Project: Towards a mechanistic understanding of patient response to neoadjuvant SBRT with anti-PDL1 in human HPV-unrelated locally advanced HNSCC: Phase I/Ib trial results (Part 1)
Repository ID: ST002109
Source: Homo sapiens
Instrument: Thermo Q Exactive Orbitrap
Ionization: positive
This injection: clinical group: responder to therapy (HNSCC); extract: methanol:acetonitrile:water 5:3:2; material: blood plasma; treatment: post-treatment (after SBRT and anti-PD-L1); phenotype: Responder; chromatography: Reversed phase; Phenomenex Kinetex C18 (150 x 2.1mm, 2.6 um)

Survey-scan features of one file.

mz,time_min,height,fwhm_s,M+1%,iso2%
168.010,0.56,3.4e5,3,-,-
117.991,0.56,3.4e5,2,-,-
147.516,0.56,3.4e5,2,-,-
302.003,0.56,3.4e5,2,-,-
109.042,0.56,3.3e5,4,-,-
106.029,0.56,3.3e5,3,-,-
194.059,0.56,3.2e5,2,-,-
143.004,0.56,2.9e5,2,-,-
283.993,0.56,2.9e5,2,-,-
140.010,0.56,2.9e5,2,-,-
104.532,0.56,2.8e5,1,-,-
204.989,0.56,2.6e5,2,-,-
270.964,0.56,2.6e5,2,-,-
157.005,0.56,2.5e5,2,-,-
346.908,0.56,2.4e5,3,-,-
169.017,0.56,2.4e5,2,-,-
247.948,0.56,2.4e5,2,-,-
140.021,0.56,2.3e5,3,-,-
149.016,0.56,2.3e5,2,-,-
286.941,0.56,2.3e5,2,-,-
101.053,0.56,2.2e5,2,-,-
127.003,0.56,2.1e5,1,-,-
177.051,0.56,2.1e5,2,-,-
138.511,0.56,2.1e5,2,-,-
144.992,0.56,2.0e5,3,-,-
118.548,0.56,2.0e5,1,-,-
177.024,0.56,2.0e5,2,-,-
170.041,0.56,1.9e5,2,-,-
288.051,0.56,1.9e5,3,-,-
372.924,0.56,1.9e5,2,-,-
172.045,0.56,1.9e5,2,-,-
269.968,0.56,1.9e5,2,-,-
146.499,0.56,1.9e5,2,-,-
286.025,0.56,1.9e5,2,-,-
136.008,0.56,1.9e5,3,-,-
145.497,0.56,1.8e5,2,-,-
133.968,0.56,1.7e5,2,-,-
89.546,0.56,1.7e5,2,-,-
66.020,0.56,1.7e5,2,-,-
184.030,0.56,1.7e5,2,-,-
328.898,0.56,1.6e5,2,-,-
218.948,0.56,1.6e5,2,-,-
140.002,0.56,1.6e5,3,-,-
325.019,0.56,1.6e5,2,-,-
65.012,0.56,1.5e5,2,-,-
107.040,0.56,1.5e5,2,-,-
93.025,0.56,1.5e5,3,-,-
159.024,0.56,1.5e5,2,-,-
134.992,0.56,1.4e5,2,-,-
106.964,0.56,1.4e5,3,-,-
88.521,0.56,1.4e5,3,-,-
73.029,0.56,1.4e5,2,-,-
75.033,0.56,1.4e5,2,-,-
229.938,0.56,1.3e5,1,-,-
92.025,0.56,1.3e5,2,-,-
142.034,0.56,1.3e5,2,-,-
413.950,0.56,1.3e5,2,-,-
158.012,0.56,1.2e5,2,-,-
159.014,0.56,1.2e5,2,-,-
136.001,0.56,1.2e5,2,-,-
158.981,0.56,1.1e5,2,-,-
92.041,0.56,1.1e5,2,-,-
198.011,0.56,1.1e5,2,-,-
193.028,0.56,1.1e5,2,-,-
272.961,0.56,1.1e5,2,-,-
103.534,0.56,1.1e5,2,-,-
112.029,0.56,1.1e5,2,-,-
119.988,0.56,1.0e5,2,-,-
95.524,0.56,1.0e5,2,-,-
165.007,0.56,1.0e5,1,-,-
137.508,0.56,9.3e4,2,-,-
174.995,0.56,9.3e4,2,-,-
184.003,0.56,9.3e4,2,-,-
174.025,0.56,8.9e4,1,-,-
161.029,0.56,8.8e4,2,-,-
170.009,0.56,8.8e4,1,-,-
509.188,0.56,8.6e4,2,-,-
249.945,0.56,8.0e4,2,-,-
96.961,0.56,7.7e4,2,-,-
180.062,0.56,7.0e4,1,-,-
71.530,0.56,3.4e5,3,-,-
68.983,0.56,2.4e5,2,-,-
67.511,0.56,2.1e5,4,-,-
218.984,0.56,2.0e5,2,-,-
96.535,0.56,1.8e5,3,-,-
81.018,0.56,1.4e5,3,-,-
165.051,0.56,1.2e5,2,-,-
95.543,0.56,1.2e5,1,-,-
97.029,0.56,1.2e5,4,-,-
245.915,0.57,2.0e5,2,-,-
155.505,0.57,1.6e5,2,-,-
86.026,0.57,1.5e5,2,-,-
201.470,0.57,1.4e5,2,-,-
259.937,0.57,3.4e5,2,-,-
458.855,0.57,3.3e5,2,-,-
344.875,0.57,3.2e5,2,-,-
213.018,0.57,2.9e5,3,-,-
258.944,0.57,2.4e5,2,-,-
277.957,0.57,2.0e5,2,-,-
236.921,0.57,2.0e5,2,-,-
163.002,0.57,1.9e5,3,-,-
157.028,0.57,1.9e5,3,-,-
126.983,0.57,1.8e5,3,-,-
180.044,0.57,1.6e5,4,-,-
442.878,0.57,1.6e5,2,-,-
353.947,0.57,1.5e5,2,-,-
70.512,0.57,1.4e5,2,-,-
197.041,0.57,1.4e5,2,-,-
90.020,0.57,1.3e5,4,-,-
74.976,0.57,1.3e5,3,-,-
193.062,0.57,1.3e5,2,-,-
88.953,0.57,1.3e5,3,-,-
106.992,0.57,1.0e5,2,-,-
388.901,0.57,9.5e4,2,-,-
396.885,0.58,3.4e5,2,-,-
111.537,0.58,3.2e5,3,-,-
113.036,0.58,3.1e5,3,-,-
264.960,0.58,2.9e5,2,-,-
474.833,0.58,2.1e5,2,-,-
79.517,0.58,2.0e5,3,-,-
426.928,0.58,1.7e5,1,-,-
437.912,0.58,1.4e5,1,-,-
124.544,0.58,1.4e5,3,-,-
124.974,0.58,1.2e5,2,-,-
538.877,0.58,3.8e5,1,-,-
300.915,0.58,3.6e5,2,-,-
606.864,0.58,3.0e5,1,-,-
674.851,0.58,2.5e5,2,-,-
101.528,0.58,2.4e5,4,-,-
668.834,0.58,2.1e5,1,-,-
224.927,0.58,1.9e5,2,-,-
468.923,0.58,1.6e5,1,-,-
662.852,0.59,3.8e5,1,-,-
309.130,0.59,3.3e5,4,-,-
894.790,0.59,3.1e5,1,-,-
261.961,0.59,3.0e5,2,-,-
742.839,0.59,2.8e5,1,-,-
292.914,0.59,2.2e5,2,-,-
440.870,0.59,2.1e5,2,-,-
810.825,0.59,2.1e5,2,-,-
756.843,0.59,1.6e5,1,-,-
649.123,0.59,1.5e5,3,-,-
268.961,0.59,1.3e5,3,-,-
787.827,0.59,1.2e5,2,-,-
748.855,0.59,3.5e5,1,-,-
798.826,0.59,3.5e5,1,-,-
411.093,0.59,3.5e5,4,29,-
301.141,0.59,3.3e5,4,-,-
730.838,0.59,3.3e5,1,-,-
327.051,0.59,3.2e5,3,-,-
597.873,0.59,3.0e5,2,-,-
185.042,0.59,3.0e5,4,-,-
474.939,0.59,3.0e5,3,-,-
633.149,0.59,3.0e5,5,63,36
406.952,0.59,2.6e5,3,-,-
816.842,0.59,2.5e5,2,-,-
734.349,0.59,2.5e5,1,-,-
866.814,0.59,2.3e5,1,-,-
725.858,0.59,2.2e5,1,-,-
575.104,0.59,2.2e5,3,46,-
337.074,0.59,2.1e5,4,-,-
904.317,0.59,2.0e5,1,-,-
508.858,0.59,1.9e5,1,-,-
768.343,0.59,1.9e5,1,-,-
741.834,0.59,1.9e5,1,-,-
759.852,0.59,1.7e5,1,-,-
255.120,0.59,1.7e5,3,-,-
843.815,0.59,1.7e5,1,-,-
542.927,0.59,1.7e5,3,-,-
516.998,0.59,1.6e5,2,-,-
130.492,0.59,1.6e5,5,-,-
793.845,0.59,1.6e5,1,-,-
610.914,0.59,1.5e5,2,-,-
678.901,0.59,1.4e5,2,-,-
372.883,0.59,1.4e5,2,-,-
576.844,0.59,1.4e5,1,-,-
775.827,0.59,1.2e5,2,-,-
118.984,0.59,1.2e5,3,-,-
673.847,0.59,1.2e5,2,-,-
195.099,0.59,1.0e5,3,-,-
707.167,0.59,9.2e4,2,-,-
669.370,0.60,3.9e5,2,49,-
169.095,0.60,3.7e5,3,-,-
937.809,0.60,3.5e5,1,-,-
971.803,0.60,3.2e5,1,-,-
636.880,0.60,3.1e5,2,-,-
700.356,0.60,2.6e5,1,-,-
666.362,0.60,2.1e5,1,-,-
809.820,0.60,1.7e5,2,-,-
870.323,0.60,1.6e5,1,71,-
877.808,0.60,1.5e5,2,-,-
449.010,0.60,1.4e5,2,-,-
539.978,0.60,1.4e5,2,-,-
938.310,0.60,1.3e5,2,-,-
201.073,0.60,1.3e5,2,-,-
724.876,0.60,1.1e5,2,-,-
929.821,0.60,1.1e5,1,-,-
259.064,0.60,1.0e5,3,-,-
471.990,0.60,8.9e4,2,-,-
907.325,0.60,3.9e5,2,165,-
